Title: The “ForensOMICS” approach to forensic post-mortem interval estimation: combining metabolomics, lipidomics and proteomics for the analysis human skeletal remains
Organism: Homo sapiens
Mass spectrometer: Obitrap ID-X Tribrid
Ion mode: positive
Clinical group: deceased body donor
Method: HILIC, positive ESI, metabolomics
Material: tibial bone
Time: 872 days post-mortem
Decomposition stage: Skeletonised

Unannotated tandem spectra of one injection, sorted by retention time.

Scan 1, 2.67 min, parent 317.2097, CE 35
msms <- data.frame(MZ = c(66.984, 84.080, 140.163, 142.090, 188.130, 207.929, 237.831, 299.175, 299.211, 315.241),
  intensity = c(16, 23, 16, 15, 19, 16, 19, 100, 73, 15))

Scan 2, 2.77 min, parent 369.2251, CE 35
msms <- data.frame(MZ = c(65.093, 69.033, 70.065, 107.085, 114.062, 146.971, 242.090, 295.226, 331.020, 346.168, 351.263, 369.222),
  intensity = c(32, 37, 33, 47, 38, 31, 36, 100, 41, 38, 63, 48))

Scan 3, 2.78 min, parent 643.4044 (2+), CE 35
msms <- data.frame(MZ = c(117.090, 124.080, 131.070, 133.085, 155.098, 158.117, 173.457, 175.096, 177.111, 199.124, 221.137, 229.651, 230.153, 243.151, 251.664, 265.164, 283.174, 309.190, 314.268, 353.216, 397.242, 441.268, 634.890, 635.391, 828.515, 872.538, 916.563, 917.566, 960.590, 961.597, 1004.617, 1005.621, 1048.645, 1049.645, 1092.664, 1093.676),
  intensity = c(6, 4, 9, 100, 4, 4, 8, 6, 44, 13, 29, 4, 4, 11, 4, 5, 10, 6, 4, 7, 4, 4, 10, 6, 5, 5, 7, 4, 7, 4, 8, 4, 5, 5, 3, 3))

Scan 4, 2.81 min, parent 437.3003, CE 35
msms <- data.frame(MZ = c(89.059, 123.055, 141.065, 241.283, 306.205, 381.020, 421.842, 437.302),
  intensity = c(11, 23, 15, 10, 31, 10, 9, 100))

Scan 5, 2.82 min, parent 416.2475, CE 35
msms <- data.frame(MZ = c(93.890, 96.048, 127.058, 166.997, 233.933),
  intensity = c(97, 94, 96, 95, 100))

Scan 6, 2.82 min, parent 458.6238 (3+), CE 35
msms <- data.frame(MZ = c(121.832, 124.239, 127.478, 133.085, 149.440, 154.628, 173.458, 177.111, 199.124, 276.927, 313.084, 348.555, 383.340, 510.946, 528.196, 605.750, 679.579, 872.888, 943.479, 1169.044),
  intensity = c(36, 42, 38, 52, 46, 47, 100, 47, 60, 52, 59, 57, 59, 65, 66, 56, 66, 60, 62, 60))

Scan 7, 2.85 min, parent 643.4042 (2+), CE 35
msms <- data.frame(MZ = c(115.537, 133.085, 140.019, 143.200, 143.304, 155.098, 168.365, 170.694, 173.456, 175.521, 177.111, 183.069, 186.097, 199.124, 201.521, 206.340, 221.137, 311.519, 388.781, 397.242, 451.078, 634.893, 635.391, 643.412, 645.755, 759.027, 1026.385),
  intensity = c(7, 100, 8, 7, 8, 8, 9, 7, 29, 8, 31, 7, 7, 12, 9, 8, 19, 8, 10, 11, 10, 11, 11, 10, 10, 10, 10))

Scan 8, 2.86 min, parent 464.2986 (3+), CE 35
msms <- data.frame(MZ = c(122.294, 126.140, 131.322, 133.085, 147.333, 147.343, 147.352, 147.362, 147.371, 147.381, 159.594, 162.804, 172.098, 173.458, 177.111, 194.986, 197.349, 211.133, 221.137, 229.649, 243.148, 273.239, 283.174, 294.773, 303.424, 322.186, 406.127, 446.287, 447.403, 464.299, 546.013, 601.677, 611.381, 1052.898, 1264.175, 1374.765),
  intensity = c(2, 2, 2, 18, 2, 2, 4, 5, 3, 2, 2, 2, 2, 5, 10, 2, 2, 2, 6, 2, 2, 2, 3, 2, 3, 2, 2, 3, 8, 100, 3, 3, 2, 3, 3, 3))

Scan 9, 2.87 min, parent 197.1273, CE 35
msms <- data.frame(MZ = c(98.060),
  intensity = c(100))

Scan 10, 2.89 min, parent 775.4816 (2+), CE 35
msms <- data.frame(MZ = c(133.085, 159.000, 159.089, 162.388, 169.016, 173.457, 173.465, 177.111, 177.866, 188.500, 199.124, 212.521, 221.137, 222.777, 230.655, 266.415, 270.962, 317.159, 438.812, 767.467, 1136.698, 1281.435),
  intensity = c(100, 11, 12, 13, 12, 28, 25, 52, 14, 14, 21, 13, 44, 13, 17, 12, 14, 15, 14, 21, 23, 16))

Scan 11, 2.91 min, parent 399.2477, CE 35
msms <- data.frame(MZ = c(71.085, 95.085, 100.075, 206.878, 213.195, 293.210, 296.294, 311.220, 389.043),
  intensity = c(3, 3, 4, 3, 2, 4, 100, 4, 3))

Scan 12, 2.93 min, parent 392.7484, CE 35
msms <- data.frame(MZ = c(72.080, 151.095, 189.137, 299.966, 351.282, 375.263),
  intensity = c(100, 55, 37, 38, 38, 92))

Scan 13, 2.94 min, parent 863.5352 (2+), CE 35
msms <- data.frame(MZ = c(158.999, 163.847, 173.460, 173.492, 175.096, 177.111, 178.115, 199.125, 207.637, 221.137, 229.650, 239.795, 243.151, 251.663, 265.164, 267.626, 283.174, 353.216, 391.789, 488.044, 583.984, 635.648, 855.021, 855.519, 863.539, 924.127, 1225.761, 1268.768, 1356.826, 1357.826, 1447.777, 1489.900),
  intensity = c(5, 6, 100, 6, 7, 60, 7, 9, 12, 35, 15, 6, 11, 11, 11, 7, 11, 13, 7, 7, 8, 7, 13, 25, 13, 8, 11, 10, 11, 10, 8, 11))

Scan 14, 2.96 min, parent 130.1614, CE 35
msms <- data.frame(MZ = c(86.096, 88.112, 130.158),
  intensity = c(3, 78, 100))

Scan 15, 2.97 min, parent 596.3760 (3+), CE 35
msms <- data.frame(MZ = c(157.591, 168.468, 173.456, 173.466, 175.096, 177.111, 186.838, 199.124, 206.749, 220.080, 221.137, 230.539, 233.691, 245.022, 247.926, 265.164, 337.288, 353.216, 372.359, 480.721, 575.230, 579.481, 635.389, 639.162, 740.457, 767.455, 1036.506, 1407.887, 1650.482),
  intensity = c(12, 13, 100, 42, 14, 81, 13, 31, 11, 13, 81, 15, 13, 13, 13, 19, 15, 25, 16, 16, 14, 26, 14, 15, 16, 16, 15, 15, 19))

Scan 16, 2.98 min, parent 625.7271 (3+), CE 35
msms <- data.frame(MZ = c(155.098, 173.454, 173.463, 177.111, 178.114, 190.065, 199.124, 215.805, 221.137, 229.651, 243.149, 243.859, 256.276, 265.164, 273.677, 282.831, 353.217, 387.420, 398.241, 727.952, 797.985, 820.671, 1475.224),
  intensity = c(10, 16, 100, 74, 10, 10, 42, 10, 59, 23, 12, 11, 12, 15, 18, 12, 15, 11, 12, 11, 17, 11, 14))

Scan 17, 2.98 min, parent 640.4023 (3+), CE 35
msms <- data.frame(MZ = c(155.098, 155.460, 173.453, 173.462, 175.095, 177.111, 180.177, 187.776, 199.125, 199.626, 205.698, 214.936, 221.137, 229.651, 243.150, 245.870, 283.174, 327.988, 328.247, 353.215, 399.646, 623.507, 767.460, 916.560, 943.570, 976.164, 1142.373, 1504.601, 1583.310, 1919.393),
  intensity = c(9, 8, 20, 100, 10, 74, 10, 9, 14, 9, 9, 9, 42, 17, 13, 10, 17, 10, 14, 11, 11, 39, 12, 15, 10, 10, 14, 14, 12, 31))

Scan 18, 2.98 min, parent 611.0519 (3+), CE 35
msms <- data.frame(MZ = c(147.341, 147.350, 147.359, 147.368, 147.376, 147.385, 150.354, 162.361, 173.461, 177.111, 199.124, 211.643, 221.137, 231.011, 265.163, 267.227, 283.175, 298.168, 299.850, 304.972, 337.139, 353.217, 359.537, 749.757, 926.419),
  intensity = c(26, 35, 57, 36, 31, 20, 18, 18, 51, 100, 66, 23, 62, 24, 20, 21, 24, 24, 20, 21, 22, 26, 28, 25, 27))

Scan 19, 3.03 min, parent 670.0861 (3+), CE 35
msms <- data.frame(MZ = c(170.692, 173.461, 175.095, 177.111, 221.137, 224.127, 279.249, 290.110, 437.822, 543.430, 614.471, 620.085, 845.276, 1494.737),
  intensity = c(24, 58, 21, 95, 100, 24, 26, 23, 24, 27, 23, 25, 26, 31))

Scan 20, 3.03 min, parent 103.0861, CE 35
msms <- data.frame(MZ = c(86.060),
  intensity = c(100))

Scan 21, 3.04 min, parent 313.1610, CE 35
msms <- data.frame(MZ = c(60.894, 69.069, 70.065, 71.085, 81.069, 86.096, 95.085, 98.060, 101.059, 114.127, 121.101, 126.054, 132.832, 157.097, 211.143, 223.205, 255.214, 313.161),
  intensity = c(10, 17, 18, 16, 17, 15, 17, 28, 13, 12, 15, 16, 11, 15, 11, 25, 18, 100))

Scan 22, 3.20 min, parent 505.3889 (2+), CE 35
msms <- data.frame(MZ = c(99.285, 103.306, 133.085, 146.860, 155.099, 158.069, 173.461, 177.111, 188.807, 195.123, 195.381, 207.258, 221.138, 223.976, 227.741, 310.783, 374.280, 450.512, 551.427, 573.598, 635.377, 820.335),
  intensity = c(6, 7, 56, 9, 9, 9, 100, 30, 10, 10, 10, 12, 19, 10, 10, 10, 11, 12, 11, 13, 14, 14))

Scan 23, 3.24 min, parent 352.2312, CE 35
msms <- data.frame(MZ = c(249.193, 271.903, 292.199, 307.237, 334.237, 352.231),
  intensity = c(33, 5, 100, 5, 6, 76))

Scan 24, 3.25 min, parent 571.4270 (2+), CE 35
msms <- data.frame(MZ = c(122.369, 133.085, 147.336, 147.345, 147.355, 147.365, 172.637, 173.456, 173.463, 177.111, 199.125, 221.640, 226.525, 342.345, 428.765, 591.358, 592.359, 631.326, 743.647, 949.729),
  intensity = c(10, 100, 17, 24, 31, 19, 15, 18, 25, 44, 17, 18, 16, 19, 19, 16, 21, 16, 18, 20))

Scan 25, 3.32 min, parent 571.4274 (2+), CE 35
msms <- data.frame(MZ = c(112.660, 116.004, 128.987, 133.085, 142.247, 142.308, 147.344, 147.355, 147.364, 147.373, 147.383, 160.691, 161.924, 173.462, 177.111, 199.123, 221.138, 245.889, 246.025, 298.090, 311.622, 316.735, 428.764, 718.323, 768.062),
  intensity = c(10, 9, 13, 100, 10, 13, 18, 26, 27, 13, 16, 12, 12, 30, 49, 19, 29, 14, 12, 21, 14, 16, 23, 18, 16))

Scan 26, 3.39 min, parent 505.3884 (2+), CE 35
msms <- data.frame(MZ = c(103.381, 109.079, 117.228, 119.481, 123.075, 128.890, 128.938, 132.180, 133.085, 147.352, 147.362, 147.373, 173.456, 177.111, 191.309, 196.292, 201.908, 217.123, 221.137, 242.416, 345.612, 362.221, 378.640, 407.509, 465.999, 547.330, 603.589, 665.827),
  intensity = c(8, 10, 10, 10, 11, 11, 11, 10, 100, 27, 24, 14, 29, 77, 13, 13, 14, 15, 15, 13, 15, 48, 15, 16, 15, 29, 15, 16))

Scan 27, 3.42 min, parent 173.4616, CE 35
msms <- data.frame(MZ = c(75.988, 108.849, 129.094, 130.065, 131.964, 166.839),
  intensity = c(82, 85, 89, 93, 79, 100))

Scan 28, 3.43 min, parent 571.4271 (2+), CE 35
msms <- data.frame(MZ = c(122.285, 126.872, 133.085, 136.101, 138.023, 159.570, 162.144, 165.571, 168.600, 173.463, 177.111, 191.471, 219.640, 241.414, 257.149, 283.079, 326.680, 347.578, 353.522, 425.376, 446.060, 604.170, 719.600, 891.018),
  intensity = c(27, 22, 100, 24, 23, 31, 31, 37, 27, 71, 71, 37, 41, 32, 31, 31, 33, 30, 33, 32, 32, 33, 35, 40))

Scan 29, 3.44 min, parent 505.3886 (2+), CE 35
msms <- data.frame(MZ = c(106.149, 107.902, 111.750, 115.014, 115.134, 117.132, 117.689, 123.986, 126.370, 127.119, 129.242, 130.408, 133.085, 133.399, 139.880, 148.592, 173.460, 177.111, 188.700, 189.838, 197.835, 221.138, 239.341, 241.548, 362.222, 484.435, 729.315, 833.720),
  intensity = c(7, 7, 7, 6, 6, 7, 7, 7, 8, 7, 7, 8, 73, 9, 10, 10, 100, 30, 10, 11, 9, 18, 12, 9, 15, 12, 12, 13))

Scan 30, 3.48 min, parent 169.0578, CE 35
msms <- data.frame(MZ = c(63.998, 64.909, 90.096, 128.967, 149.008),
  intensity = c(84, 100, 86, 99, 79))
